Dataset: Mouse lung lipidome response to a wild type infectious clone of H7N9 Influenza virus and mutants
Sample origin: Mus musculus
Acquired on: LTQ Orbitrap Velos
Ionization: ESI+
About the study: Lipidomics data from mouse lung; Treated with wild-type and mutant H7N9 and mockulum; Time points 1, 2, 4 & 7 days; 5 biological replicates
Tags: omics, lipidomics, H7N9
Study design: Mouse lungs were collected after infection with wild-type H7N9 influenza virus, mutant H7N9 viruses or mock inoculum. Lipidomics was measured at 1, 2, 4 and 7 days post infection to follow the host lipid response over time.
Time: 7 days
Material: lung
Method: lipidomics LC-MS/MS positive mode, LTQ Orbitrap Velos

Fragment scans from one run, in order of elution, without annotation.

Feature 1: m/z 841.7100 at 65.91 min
strong (>30%): 184.007 656.642 781.733
medium (5-30%): 655.750 756.649 780.776 782.702 823.804
weak (<5%): 184.808 657.694 678.724 764.677 794.738 822.975 824.903

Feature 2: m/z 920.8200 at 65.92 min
strong (>30%): 575.531 577.574 601.570 603.615 857.838
medium (5-30%): 619.570 835.837 838.741 839.816 875.847 902.887
weak (<5%): 573.614 576.522 593.661 605.657 618.703 638.593 640.657

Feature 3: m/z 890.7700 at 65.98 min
strong (>30%): 575.572 589.581 591.579 617.612 619.629 831.657 845.719
medium (5-30%): 549.643 551.580 577.596 593.590 603.598 618.999 705.578 707.632 855.848 873.165 873.823

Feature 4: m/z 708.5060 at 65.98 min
strong (>30%): 495.263 551.325 607.387
medium (5-30%): 184.072 185.076 663.448
weak (<5%): 186.076 439.201

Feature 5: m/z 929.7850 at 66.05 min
strong (>30%): 911.843 929.780
medium (5-30%): 631.487 869.811 870.753 871.733 884.816 897.923 912.738
weak (<5%): 601.575 604.591 630.523 673.604 783.869 856.016 868.087 886.167 893.814

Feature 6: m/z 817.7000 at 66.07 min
strong (>30%): 184.044
medium (5-30%): 185.031 798.774 799.798
weak (<5%): 186.022

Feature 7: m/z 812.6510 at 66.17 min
strong (>30%): 627.621
medium (5-30%): 184.038 752.664 753.668 795.681
weak (<5%): 197.083 208.103 390.351 392.352 421.387 474.446 605.651 671.695 725.656 754.589 777.646 793.841 794.773

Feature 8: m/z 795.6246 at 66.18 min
strong (>30%): 197.069 763.702 777.763
medium (5-30%): 237.146 543.543 585.634 597.711 599.657 603.580 611.660 645.581 654.764 671.559 685.615 699.618 713.660 739.657 764.750

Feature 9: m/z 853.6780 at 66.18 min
strong (>30%): 184.072
medium (5-30%): 164.007 185.076 690.644 712.625
weak (<5%): 120.965 124.999 162.955 670.599 794.572

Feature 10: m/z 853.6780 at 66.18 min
strong (>30%): 712.671 794.646
medium (5-30%): 184.020 711.735 810.682
weak (<5%): 551.670 597.516 670.725 793.673 795.782 809.578 834.963 835.830

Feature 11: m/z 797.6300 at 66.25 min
strong (>30%): 197.039 198.039 656.640 738.708 765.683
medium (5-30%): 184.028 237.085 599.756 600.641 612.699 614.753 646.575 714.682 715.649 737.615 764.672 766.718 779.744

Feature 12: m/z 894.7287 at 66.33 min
strong (>30%): 183.973 551.545 575.629 577.553 592.614 593.635 709.749 753.773 876.909
medium (5-30%): 579.667 591.697 613.599 621.680 639.625 809.720 831.838 835.789 836.709

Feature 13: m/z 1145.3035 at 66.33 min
strong (>30%): 237.078
medium (5-30%): 223.062 238.079 239.074 311.096
weak (<5%): 163.059 299.059 355.065

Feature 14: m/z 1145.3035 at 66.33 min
strong (>30%): 237.071
medium (5-30%): 238.125 239.141 267.175 311.110 312.197 355.210 356.157 357.133 371.198 373.194 385.053 429.227 430.242 431.213 459.224 683.357 1113.436

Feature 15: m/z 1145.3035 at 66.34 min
strong (>30%): 237.078
medium (5-30%): 223.062 238.079
weak (<5%): 163.060 225.042 299.061 311.096

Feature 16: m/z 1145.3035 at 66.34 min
strong (>30%): 237.056 238.099 311.066 355.196
medium (5-30%): 281.090 312.113 340.996 356.094 371.080 385.158 429.069 430.215 608.254 681.270 682.333 756.453 1113.482 1127.146

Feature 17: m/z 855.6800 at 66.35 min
strong (>30%): 714.742 796.682 797.683 837.821
medium (5-30%): 577.592 599.535 713.799 757.650 770.718 795.807 812.769 837.170 838.809
weak (<5%): 551.619 582.667 672.760 712.805 793.908

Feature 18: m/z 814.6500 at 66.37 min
strong (>30%): 184.056
medium (5-30%): 185.047 493.534 547.552 573.571 575.608 629.639 795.814 796.814 797.788
weak (<5%): 543.590 599.669 601.645 625.689 673.827 754.659

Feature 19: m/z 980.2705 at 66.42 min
strong (>30%): 149.044 221.083 225.042 239.093 281.050 285.008 299.060 300.061 341.016 342.017 355.067 356.068 359.027 360.027
medium (5-30%): 222.083 282.050 415.036 416.035

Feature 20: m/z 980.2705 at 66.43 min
strong (>30%): 149.044 221.083 225.042 239.094 281.050 285.008 299.060 341.016 355.068 359.027 415.034
medium (5-30%): 147.065 167.054 266.997 344.975 400.983 418.996 429.087

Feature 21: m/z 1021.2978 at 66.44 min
strong (>30%): 539.714 627.630 655.612 659.951 719.629 839.928 902.798 921.935 957.994 964.021 979.059 1002.830 1004.155
medium (5-30%): 355.341 484.433 563.695 690.972 859.812

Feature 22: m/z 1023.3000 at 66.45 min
strong (>30%): 841.827 891.899 959.869 978.129 1004.957 1005.898 1006.736
medium (5-30%): 267.163 693.509 719.693 731.870 784.977 823.884 840.291 919.085 936.150 937.129 976.078

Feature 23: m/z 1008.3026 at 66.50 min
strong (>30%): 429.285 503.192 756.845 955.383 976.013 990.105 990.873
medium (5-30%): 376.070 561.888 575.614 615.583 872.988 895.164 896.848 912.828 926.893 965.744 972.085

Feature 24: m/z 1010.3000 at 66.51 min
strong (>30%): 712.601 878.832 967.858 992.074 992.932 996.145
medium (5-30%): 281.149 431.317 576.598 697.750 729.688 755.631 864.702 874.893 910.094 922.989 939.058 964.163

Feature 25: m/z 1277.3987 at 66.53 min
strong (>30%): 1201.426
medium (5-30%): 282.035 454.370 643.377 795.923 905.562 972.821 1229.495 1245.116 1260.409 1261.251

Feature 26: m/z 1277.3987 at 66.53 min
strong (>30%): 1200.434
medium (5-30%): 544.343 623.617 644.699 758.696 917.964 950.960 978.388 992.592 1079.051 1152.739 1175.113 1176.469 1201.458 1234.278 1260.240
weak (<5%): 326.184 432.242

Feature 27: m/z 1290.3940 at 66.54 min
strong (>30%): 621.689 815.155 844.797 998.775 1115.349 1181.651 1231.350 1235.281
medium (5-30%): 273.173 683.556 701.824 743.521 896.960 902.831 949.987

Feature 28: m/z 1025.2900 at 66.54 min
strong (>30%): 547.456 579.517 740.827 823.899 837.864 955.976 1007.065 1007.965
medium (5-30%): 378.092 437.161 618.945 652.620 657.508 771.672 798.941 838.644 844.039 995.682

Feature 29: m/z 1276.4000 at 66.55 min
strong (>30%): 1199.442
medium (5-30%): 641.520 795.607 850.207 903.270 926.273 968.902 1172.264 1176.209 1188.468 1198.161 1217.052 1240.132 1241.423 1245.472 1258.362 1259.333 1267.512

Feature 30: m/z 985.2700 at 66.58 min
strong (>30%): 149.044 221.083 222.083 223.079 225.042 281.049 282.050 283.047 299.059 300.060 301.057 343.014 355.067 356.069 357.065 359.027 360.027 361.024

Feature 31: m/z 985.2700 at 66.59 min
strong (>30%): 281.025 282.017 283.021 283.994 343.008 356.036 357.067 429.107 430.093 431.089 432.096 433.093 504.160 505.134 506.147 507.135 968.197 985.280

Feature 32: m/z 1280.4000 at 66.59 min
strong (>30%): 501.246 712.019 956.907 987.237 998.449 1065.946 1098.860 1149.978 1203.180 1214.996 1234.406 1238.646 1262.215 1263.233
medium (5-30%): 521.054 935.938 1097.208 1244.078

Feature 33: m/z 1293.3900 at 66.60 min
strong (>30%): 445.247 733.071 992.897 1009.934 1037.068 1114.091 1158.345 1186.406 1216.505 1232.076 1233.203 1257.732 1259.002 1262.840 1275.315
medium (5-30%): 567.348 586.734 698.402

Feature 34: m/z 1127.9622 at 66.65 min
strong (>30%): 1110.182
medium (5-30%): 429.209 544.443 633.727 647.659 837.843 995.975 998.118 1047.384 1050.091 1052.102 1054.017 1065.236 1068.295 1069.253 1070.381 1109.115 1111.161

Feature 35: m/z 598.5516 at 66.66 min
strong (>30%): 535.451 553.506 580.420 581.462
medium (5-30%): 263.242 268.189 311.299 319.197 337.274 341.230 517.411 525.464 540.498 542.483 543.553 552.602 563.594 582.574

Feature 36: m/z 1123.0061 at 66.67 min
strong (>30%): 1106.234 1107.070
medium (5-30%): 545.583 732.596 738.806 759.592 942.989 951.663 969.615 1004.801 1036.174 1046.816 1050.099 1062.105 1064.122 1065.106 1088.089 1105.365

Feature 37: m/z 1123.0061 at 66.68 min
strong (>30%): 546.499 1104.422 1105.262
medium (5-30%): 545.491 732.631 756.194 837.297 838.846 936.994 954.414 968.992 1051.163 1060.066 1063.063 1064.156 1065.032 1087.067 1106.036

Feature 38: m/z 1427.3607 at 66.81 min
strong (>30%): 851.561
medium (5-30%): 576.656 577.609 579.683 818.369 879.603 1024.556 1174.514 1382.231 1410.406
weak (<5%): 679.941 833.801 1312.270

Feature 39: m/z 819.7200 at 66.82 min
strong (>30%): 184.072
medium (5-30%): 124.999 185.076 186.076

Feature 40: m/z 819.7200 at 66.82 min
strong (>30%): 184.089
medium (5-30%): 185.037 186.012 521.615 547.667 575.658 576.608 760.727 776.647 800.861 801.847 802.891
weak (<5%): 520.561 546.663 563.427 678.722 759.731 775.804

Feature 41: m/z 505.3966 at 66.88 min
strong (>30%): 283.054 487.532
medium (5-30%): 123.084 281.128 282.138 343.112 417.257 421.441 442.306 447.294 459.485 460.365 463.513 486.438 488.397 489.338 496.868
weak (<5%): 347.302

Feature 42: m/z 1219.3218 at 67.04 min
strong (>30%): 281.032 340.984 355.228 356.108 371.101 386.161 429.249 430.071 431.177 445.107 461.151 503.168 533.230 903.447 905.336 1202.271
medium (5-30%): 829.187 854.883

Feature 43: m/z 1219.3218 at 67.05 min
strong (>30%): 281.796 311.098 312.109 340.959 342.213 355.178 371.274 429.175 430.092 446.156 459.201 460.274 503.203 533.300 586.387 830.271 904.457 1187.385

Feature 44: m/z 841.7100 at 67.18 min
strong (>30%): 495.543 496.520 781.748 823.790 824.828
medium (5-30%): 184.036 293.237 311.308 567.529 568.537 595.596 596.638 623.613 624.611 656.691 756.671 780.765 782.742

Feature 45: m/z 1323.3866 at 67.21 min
strong (>30%): 237.078
medium (5-30%): 223.062 238.078 278.112 326.268 326.686 418.994 559.590 649.412 678.943 718.512 743.248 743.400 935.489 940.346 1244.119 1264.692 1297.270

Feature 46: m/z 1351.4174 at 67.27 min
strong (>30%): 1275.468
medium (5-30%): 490.674 510.700 657.327 712.980 743.774 819.868 829.489 873.788 1095.736 1108.478 1142.386 1175.243 1288.484 1294.342 1308.311 1334.154 1335.063

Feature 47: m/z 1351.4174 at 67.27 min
strong (>30%): 1274.482 1351.424
medium (5-30%): 686.019 711.945 839.814 901.784 917.845 1067.888 1107.229 1189.579 1258.341 1263.420 1273.498 1275.591 1308.078 1333.238 1333.910
weak (<5%): 1285.843

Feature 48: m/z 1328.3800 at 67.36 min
strong (>30%): 1279.314
weak (<5%): 1055.363 1057.459 1277.811 1280.165

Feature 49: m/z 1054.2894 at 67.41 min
strong (>30%): 149.044 221.083 225.041 239.093 281.050 285.008 299.060 341.016 355.068 356.069 359.026 415.034
medium (5-30%): 167.054 222.083 282.050 300.061 360.027 416.033

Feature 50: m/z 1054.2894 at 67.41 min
strong (>30%): 149.044 221.083 225.042 239.094 281.050 285.008 299.060 341.016 355.068 359.027
medium (5-30%): 167.055 207.031 266.997 344.974 400.982 415.035 418.993 429.087

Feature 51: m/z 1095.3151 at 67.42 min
strong (>30%): 686.767 992.293 1078.248 1079.308
medium (5-30%): 494.656 535.709 698.028 734.520 788.430 801.689 810.061 851.983 939.273 951.104 1023.274 1036.055 1037.566 1050.038

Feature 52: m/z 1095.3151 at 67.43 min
strong (>30%): 1077.119 1078.357
medium (5-30%): 443.545 569.459 661.777 778.744 827.715 838.875 850.661 858.804 896.154 901.132 1035.148 1036.156 1036.945 1038.151 1064.300 1072.382

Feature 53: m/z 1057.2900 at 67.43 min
strong (>30%): 149.044 221.083 222.083 225.041 239.093 281.049 285.008 299.060 300.060 301.057 355.068 356.068 357.066 359.026 360.026
medium (5-30%): 282.049 341.016 361.024

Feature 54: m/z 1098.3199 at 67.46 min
strong (>30%): 575.538 595.482 819.752 855.907 963.904 968.896 976.000 1023.748 1038.484 1080.316 1081.271
medium (5-30%): 355.205 364.340 437.097 617.745 840.559 904.104 953.008

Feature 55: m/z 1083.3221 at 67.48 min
strong (>30%): 429.301 503.865 506.471 855.990 980.969 991.567 998.886 1006.033 1009.013 1023.089 1025.406 1065.136 1066.095
medium (5-30%): 698.933 896.730 949.743 1040.164 1052.995

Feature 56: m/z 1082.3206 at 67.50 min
strong (>30%): 506.404 951.787 1022.440 1037.555 1064.162 1065.089
medium (5-30%): 429.224 612.753 789.711 838.834 901.126 924.222 942.136 988.843 1019.293 1024.235 1034.016 1052.017

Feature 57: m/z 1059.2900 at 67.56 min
strong (>30%): 149.044 221.083 225.041 281.050 283.047 285.008 287.005 299.060 300.060 301.057
medium (5-30%): 222.083 223.080 226.042 227.037 282.049 357.066 359.029 361.025

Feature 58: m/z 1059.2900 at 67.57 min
strong (>30%): 280.997 281.998 283.009 355.042 356.042 357.040 358.029 431.173 432.079 505.122 506.089
medium (5-30%): 342.966 359.085 429.083 430.097 504.111 507.081 1042.193

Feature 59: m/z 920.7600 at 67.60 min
strong (>30%): 574.595 575.590 903.880
medium (5-30%): 311.288 573.606 577.596 597.601 598.642 599.611 601.604 619.623 621.597 622.566 623.653 648.623 649.621 885.972
weak (<5%): 312.318

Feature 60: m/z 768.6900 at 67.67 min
strong (>30%): 468.548 469.473 494.467 495.495 496.502 497.484 522.543 523.497 550.560 551.542 578.583 579.582 627.599 751.791
medium (5-30%): 467.462 493.498 521.503 524.504

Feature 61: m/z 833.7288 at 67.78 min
strong (>30%): 578.659 606.685 692.707 774.622 815.804 816.737
medium (5-30%): 184.067 355.126 356.126 532.470 534.573 560.570 577.632 605.627 648.582 773.662 775.558 815.074

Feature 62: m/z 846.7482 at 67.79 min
strong (>30%): 184.072
medium (5-30%): 185.075 186.076
weak (<5%): 95.085 97.100 109.100 124.999 543.428 575.499 591.432 593.461

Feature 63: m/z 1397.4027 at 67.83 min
strong (>30%): 1349.393
medium (5-30%): 521.764 682.309 782.711 789.984 849.717 921.878 983.891 1053.223 1126.440 1127.554 1253.448 1348.497 1350.094 1367.844 1380.410
weak (<5%): 607.940 850.831

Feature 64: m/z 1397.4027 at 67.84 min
strong (>30%): 1348.435
medium (5-30%): 688.360 1052.505 1126.390 1141.341 1225.341 1349.318 1368.578
weak (<5%): 342.136 576.619

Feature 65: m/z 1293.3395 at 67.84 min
strong (>30%): 281.045 311.110 326.086 355.131 355.973 371.070 385.043 429.194 445.220 460.253 567.240 608.285 682.267 830.361 831.239 1261.348 1262.504 1276.267

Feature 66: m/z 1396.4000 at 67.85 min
strong (>30%): 1336.250 1347.456
medium (5-30%): 845.588 849.532 954.081 1125.558 1280.224 1364.331 1378.384
weak (<5%): 355.122 1282.514

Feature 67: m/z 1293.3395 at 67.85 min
strong (>30%): 311.174 325.031 355.165 371.215 429.241 430.199 445.280 504.144 534.305 608.314 681.467 682.420 904.410 1261.532 1275.361
medium (5-30%): 600.586 978.563 1233.281

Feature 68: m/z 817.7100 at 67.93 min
strong (>30%): 184.038
medium (5-30%): 185.008 798.802 799.791
weak (<5%): 185.979

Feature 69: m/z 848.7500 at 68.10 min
strong (>30%): 569.517 575.590 576.571 595.539 621.541 831.920
medium (5-30%): 547.550 548.584 549.560 550.550 551.548 567.563 573.575 574.567 577.653 602.577 603.603 623.589

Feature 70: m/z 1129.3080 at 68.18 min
strong (>30%): 149.044 221.083 225.042 239.093 281.049 285.008 299.060 341.016 355.068 356.069 357.066 359.026
medium (5-30%): 222.083 282.050 300.060 360.026 361.022 415.033

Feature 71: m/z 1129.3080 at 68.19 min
strong (>30%): 149.044 221.083 225.042 239.093 281.049 285.008 299.060 341.016 355.068 356.069 359.027
medium (5-30%): 167.054 222.083 300.061 342.016 360.027 415.035 429.085

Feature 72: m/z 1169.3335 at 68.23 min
strong (>30%): 1152.238 1153.223
medium (5-30%): 519.324 577.445 651.795 769.795 926.646 1039.825 1040.775 1051.932 1053.079 1056.829 1068.099 1080.081 1081.069 1109.408 1122.956 1126.360

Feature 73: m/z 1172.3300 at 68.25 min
strong (>30%): 841.906 919.699 1044.031 1144.482 1147.881 1154.228 1155.168
medium (5-30%): 355.138 371.157 430.071 534.366 1054.064 1056.246 1068.161 1113.902 1126.978 1137.778 1155.812

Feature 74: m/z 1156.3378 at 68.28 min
strong (>30%): 613.716 898.098 1055.225 1094.251 1097.077 1099.136 1121.835 1139.347
medium (5-30%): 597.628 873.810 905.638 957.089 983.191 1105.445 1109.245 1110.740 1112.035 1122.498
